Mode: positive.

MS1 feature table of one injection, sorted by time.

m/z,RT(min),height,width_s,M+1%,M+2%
101.004,14.11,1.2e1,4,-,-
581.559,14.11,1.1e1,4,-,-
139.991,14.12,1.0e2,8,-,-
580.587,14.12,2.1e1,4,-,-
447.259,14.13,7.9e1,12,-,-
243.893,14.13,3.6e1,5,-,-
466.448,14.13,2.9e1,3,-,-
601.549,14.13,8.1e0,4,-,-
178.998,14.14,2.1e1,7,-,-
634.613,14.14,1.8e1,5,-,-
279.239,14.15,3.8e1,6,-,-
335.169,14.15,2.0e1,4,-,-
156.993,14.16,1.6e1,5,-,-
521.209,14.16,9.1e0,3,-,-
111.522,14.16,6.7e1,26,-,-
140.998,14.16,5.8e1,10,-,-
552.546,14.16,2.2e1,10,-,-
114.019,14.16,1.4e1,4,-,-
354.934,14.16,1.0e1,4,-,-
108.964,14.16,7.1e0,4,-,-
154.980,14.17,3.1e1,8,-,-
537.193,14.17,2.5e1,5,-,-
526.431,14.17,2.1e1,5,-,-
548.527,14.17,1.6e1,7,-,-
304.963,14.17,1.1e1,6,-,-
114.015,14.17,1.1e1,11,-,-
138.982,14.18,1.9e1,6,-,-
113.966,14.19,1.6e1,2,-,-
648.643,14.19,1.5e1,7,-,-
610.690,14.19,8.1e0,3,-,-
492.461,14.20,2.9e1,5,-,-
624.637,14.20,1.5e1,5,-,-
101.073,14.21,2.8e1,11,-,-
101.512,14.21,1.2e1,4,-,-
284.921,14.21,1.9e1,4,-,-
451.420,14.21,8.1e0,5,-,-
452.436,14.22,3.0e1,4,-,-
592.589,14.23,2.2e1,5,-,-
154.971,14.23,2.2e1,3,-,-
256.910,14.23,1.6e1,4,-,-
